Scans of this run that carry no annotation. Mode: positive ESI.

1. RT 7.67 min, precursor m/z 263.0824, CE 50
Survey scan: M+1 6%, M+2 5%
• 70.065 | 100
• 160.967 | 8
• 246.908 | 4
• 263.082 | 9

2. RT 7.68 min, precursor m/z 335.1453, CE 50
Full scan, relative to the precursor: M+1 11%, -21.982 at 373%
• 67.883 | 33
• 80.850 | 36
• 84.173 | 30
• 223.544 | 38
• 228.405 | 100
• 263.243 | 32

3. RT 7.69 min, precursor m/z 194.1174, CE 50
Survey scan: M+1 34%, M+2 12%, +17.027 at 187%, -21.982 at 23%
• 58.065 | 40
• 107.050 | 50
• 135.044 | 100
• 148.112 | 29
• 194.118 | 42

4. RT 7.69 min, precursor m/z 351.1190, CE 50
• 83.016 | 17
• 99.454 | 21
• 142.616 | 19
• 228.410 | 100
• 228.440 | 34

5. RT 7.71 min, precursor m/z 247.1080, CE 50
• 53.252 | 11
• 62.108 | 12
• 70.065 | 39
• 228.417 | 100
• 247.112 | 12

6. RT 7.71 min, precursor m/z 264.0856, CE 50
• 70.065 | 100
• 71.068 | 54
• 233.128 | 37
• 262.302 | 41

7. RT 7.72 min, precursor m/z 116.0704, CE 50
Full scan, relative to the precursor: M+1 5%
• 70.065 | 100
• 116.070 | 22

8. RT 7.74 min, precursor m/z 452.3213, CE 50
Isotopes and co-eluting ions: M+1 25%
• 57.939 | 44
• 63.721 | 46
• 89.060 | 100
• 107.598 | 44
• 113.426 | 48
• 155.070 | 50
• 228.425 | 90

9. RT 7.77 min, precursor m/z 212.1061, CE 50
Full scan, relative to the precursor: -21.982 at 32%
• 58.065 | 100
• 98.060 | 41
• 108.908 | 31
• 168.070 | 47

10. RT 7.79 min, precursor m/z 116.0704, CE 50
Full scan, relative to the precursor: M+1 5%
• 70.065 | 100
• 116.071 | 21

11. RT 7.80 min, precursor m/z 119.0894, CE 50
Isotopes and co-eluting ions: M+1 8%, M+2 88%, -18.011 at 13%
• 58.065 | 67
• 73.084 | 100
• 102.091 | 66
• 119.090 | 55

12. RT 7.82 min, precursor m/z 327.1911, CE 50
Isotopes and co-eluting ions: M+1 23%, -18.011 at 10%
• 52.314 | 27
• 55.152 | 27
• 55.722 | 31
• 95.740 | 35
• 114.055 | 92
• 142.734 | 28
• 150.580 | 28
• 168.102 | 54
• 188.389 | 34
• 226.581 | 33
• 228.404 | 100
• 228.434 | 59

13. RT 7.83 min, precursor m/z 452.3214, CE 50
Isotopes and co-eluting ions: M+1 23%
• 53.209 | 25
• 89.060 | 31
• 155.070 | 27
• 209.063 | 37
• 228.412 | 100

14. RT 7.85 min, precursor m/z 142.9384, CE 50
• 70.065 | 97
• 72.081 | 100
• 92.915 | 86
• 139.983 | 86

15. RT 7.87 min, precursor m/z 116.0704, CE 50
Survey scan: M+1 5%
• 70.065 | 100
• 116.071 | 22

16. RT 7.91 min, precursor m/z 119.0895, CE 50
• 42.177 | 55
• 58.042 | 54
• 59.528 | 68
• 65.776 | 52
• 73.084 | 100
• 103.208 | 59
• 119.090 | 97

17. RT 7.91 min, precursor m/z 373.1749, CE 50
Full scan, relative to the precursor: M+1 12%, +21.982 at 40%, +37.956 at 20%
• 58.230 | 29
• 80.713 | 32
• 87.129 | 30
• 96.219 | 30
• 99.602 | 31
• 121.256 | 40
• 164.815 | 30
• 228.409 | 100
• 228.434 | 43

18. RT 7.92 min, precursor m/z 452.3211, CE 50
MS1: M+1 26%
• 70.545 | 35
• 89.060 | 71
• 117.810 | 46
• 129.857 | 38
• 155.070 | 43
• 228.419 | 100

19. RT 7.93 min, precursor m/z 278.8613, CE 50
• 62.005 | 35
• 70.065 | 62
• 86.097 | 62
• 120.080 | 100
• 255.014 | 37
• 275.124 | 44

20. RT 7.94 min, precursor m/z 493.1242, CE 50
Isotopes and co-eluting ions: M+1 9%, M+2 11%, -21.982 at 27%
• 84.081 | 100
• 157.106 | 70
• 226.271 | 79
• 262.161 | 91

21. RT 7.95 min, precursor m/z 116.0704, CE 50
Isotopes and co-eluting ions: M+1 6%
• 70.065 | 100
• 116.071 | 22

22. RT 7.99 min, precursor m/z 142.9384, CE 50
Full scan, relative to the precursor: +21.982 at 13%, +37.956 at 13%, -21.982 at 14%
• 46.593 | 60
• 62.533 | 59
• 70.065 | 100
• 79.618 | 75
• 97.076 | 89
• 98.794 | 61
• 101.293 | 56
• 130.455 | 59
• 133.220 | 74

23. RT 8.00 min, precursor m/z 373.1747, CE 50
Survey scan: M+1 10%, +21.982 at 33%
• 52.464 | 25
• 54.340 | 28
• 63.342 | 33
• 66.853 | 24
• 69.242 | 33
• 94.556 | 35
• 141.956 | 30
• 228.411 | 100
• 322.856 | 29

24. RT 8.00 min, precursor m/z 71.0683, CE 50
• 41.057 | 6
• 71.068 | 100

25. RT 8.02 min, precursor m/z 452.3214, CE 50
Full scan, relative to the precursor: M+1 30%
• 51.819 | 13
• 88.607 | 15
• 89.060 | 19
• 116.723 | 14
• 131.105 | 15
• 155.070 | 27
• 228.424 | 100

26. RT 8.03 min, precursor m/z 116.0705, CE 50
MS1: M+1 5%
• 70.065 | 100
• 116.071 | 23

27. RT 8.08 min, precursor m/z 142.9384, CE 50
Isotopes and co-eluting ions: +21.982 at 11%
• 44.049 | 100
• 44.995 | 72
• 49.960 | 75
• 63.056 | 71
• 87.051 | 79
• 97.076 | 67

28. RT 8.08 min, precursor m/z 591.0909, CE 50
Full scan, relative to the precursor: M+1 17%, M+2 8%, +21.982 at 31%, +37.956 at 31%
• 69.495 | 14
• 103.994 | 12
• 121.281 | 12
• 228.411 | 100
• 248.160 | 13
• 508.898 | 14

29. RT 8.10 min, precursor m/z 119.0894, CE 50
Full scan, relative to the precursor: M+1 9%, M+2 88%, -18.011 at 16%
• 70.871 | 56
• 73.084 | 100
• 80.580 | 43
• 119.090 | 61

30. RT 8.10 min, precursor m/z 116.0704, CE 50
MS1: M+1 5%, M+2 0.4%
• 70.065 | 100
• 116.071 | 22

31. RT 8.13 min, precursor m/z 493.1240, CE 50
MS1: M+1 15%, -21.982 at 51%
• 84.081 | 26
• 86.269 | 13
• 147.117 | 13
• 150.724 | 14
• 193.440 | 14
• 226.569 | 17
• 228.412 | 100
• 297.191 | 27

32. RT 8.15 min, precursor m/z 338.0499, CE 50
• 55.909 | 85
• 254.316 | 84
• 291.870 | 100
• 317.330 | 86

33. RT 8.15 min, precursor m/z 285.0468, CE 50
• 61.225 | 15
• 83.988 | 18
• 140.901 | 16
• 147.417 | 16
• 228.425 | 100

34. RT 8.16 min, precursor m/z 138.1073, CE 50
• 41.905 | 26
• 84.081 | 100
• 87.916 | 20

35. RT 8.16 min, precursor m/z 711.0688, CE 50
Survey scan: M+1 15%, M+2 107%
• 80.536 | 11
• 112.281 | 11
• 139.440 | 11
• 174.908 | 13
• 228.395 | 21
• 228.427 | 100
• 254.853 | 12

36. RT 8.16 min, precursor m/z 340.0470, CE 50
• 76.899 | 25
• 155.816 | 29
• 228.403 | 100
• 228.435 | 64
• 330.865 | 28

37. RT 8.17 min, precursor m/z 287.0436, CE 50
• 152.364 | 16
• 205.664 | 17
• 212.006 | 18
• 228.396 | 27
• 228.428 | 100

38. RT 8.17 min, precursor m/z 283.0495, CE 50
• 66.816 | 13
• 83.344 | 15
• 144.076 | 15
• 228.406 | 100
• 228.438 | 42

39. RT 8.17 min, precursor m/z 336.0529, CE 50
• 67.180 | 26
• 107.264 | 27
• 228.402 | 54
• 228.433 | 100

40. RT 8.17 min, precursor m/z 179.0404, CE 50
• 52.406 | 82
• 69.310 | 95
• 90.619 | 94
• 101.721 | 88
• 121.349 | 100

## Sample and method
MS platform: Thermo Orbitrap Exploris 240
Run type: blank
Sample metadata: material: Bacterial cells
Title: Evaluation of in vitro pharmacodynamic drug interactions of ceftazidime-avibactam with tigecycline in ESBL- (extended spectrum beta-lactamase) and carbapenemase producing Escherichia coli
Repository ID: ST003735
